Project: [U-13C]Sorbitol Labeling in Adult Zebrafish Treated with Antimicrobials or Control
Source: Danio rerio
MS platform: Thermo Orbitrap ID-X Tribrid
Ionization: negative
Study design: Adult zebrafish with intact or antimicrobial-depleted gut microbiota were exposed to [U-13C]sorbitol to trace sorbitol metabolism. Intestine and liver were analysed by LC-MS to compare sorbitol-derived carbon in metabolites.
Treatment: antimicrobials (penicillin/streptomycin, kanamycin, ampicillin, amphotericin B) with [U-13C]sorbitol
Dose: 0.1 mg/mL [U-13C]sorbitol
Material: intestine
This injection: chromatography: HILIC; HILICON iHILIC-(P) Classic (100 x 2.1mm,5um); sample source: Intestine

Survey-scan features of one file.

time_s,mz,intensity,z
85,385.209,6.0e3,-
85,370.169,1.1e5,1
85,119.036,2.9e4,-
85,368.153,2.4e4,1
85,315.065,1.5e4,-
85,462.253,7.5e3,-
85,319.141,6.9e3,-
85,557.316,6.7e3,-
86,440.211,7.9e4,-
86,502.248,5.0e4,-
86,119.037,3.2e4,-
86,119.038,2.2e4,-
86,264.127,1.8e4,-
86,480.264,9.3e3,-
86,360.214,8.9e3,-
86,215.129,7.7e3,-
86,331.149,7.4e3,-
86,247.118,5.2e3,-
86,298.112,9.3e4,1
86,274.112,8.7e4,1
86,346.169,6.5e4,1
86,470.222,3.2e4,-
86,368.130,2.5e4,-
86,262.111,2.3e4,-
86,228.069,1.4e4,-
86,217.144,1.2e4,-
86,155.071,7.2e3,-
86,96.970,6.7e3,-
86,363.167,4.2e3,-
86,169.098,4.0e3,-
86,531.290,2.8e4,-
86,511.273,2.0e4,-
86,213.149,1.8e4,-
86,183.139,8.3e3,-
86,388.245,8.1e3,-
86,368.189,7.1e3,-
86,249.022,5.2e3,-
86,344.219,3.8e3,-
87,336.185,1.9e4,-
87,296.096,1.8e4,-
87,503.252,8.3e3,-
87,151.043,7.2e3,-
87,499.274,6.4e4,1
87,376.143,5.8e4,1
87,334.169,2.4e4,-
87,128.826,1.2e4,-
87,471.225,1.1e4,-
87,597.307,9.3e3,-
87,121.030,8.2e3,-
87,314.107,7.7e3,-
87,300.192,7.5e3,-
87,229.180,7.3e3,-
87,253.111,6.6e3,-
87,482.221,6.5e3,-
87,307.166,6.2e3,-
87,129.077,5.2e3,-
88,365.117,7.2e4,-
88,404.211,4.9e4,1
88,251.150,2.7e4,-
88,488.232,2.0e4,-
88,89.025,2.0e4,-
88,244.137,1.6e4,-
88,374.230,1.4e4,-
88,637.396,1.4e4,-
88,128.828,1.3e4,-
88,187.134,1.1e4,-
88,799.597,1.0e4,-
88,253.144,9.4e3,-
88,155.107,9.4e3,-
88,235.133,8.4e3,-
88,356.154,7.9e3,-
88,390.196,4.9e4,-
88,414.196,4.8e4,1
88,272.096,4.7e4,-
88,484.238,3.8e4,-
88,761.581,3.4e4,1
88,250.112,3.1e4,-
88,310.022,1.7e4,-
88,103.040,1.4e4,-
88,402.196,1.0e4,-
89,394.227,1.0e5,-
89,381.192,9.8e4,-
89,392.211,7.3e4,-
89,496.271,6.6e4,-
89,427.179,5.4e4,-
89,356.171,4.6e4,-
89,332.117,4.2e4,-
89,318.138,2.5e4,-
89,336.149,9.0e4,-
89,458.222,8.4e4,1
89,527.268,4.9e4,-
89,342.138,4.0e4,-
89,292.122,3.5e4,-
89,199.134,2.4e4,-
89,626.347,2.0e4,-
89,364.180,1.4e5,1
89,582.378,1.1e5,1
89,245.049,5.7e4,-
89,384.149,4.9e4,-
89,386.164,4.9e4,-
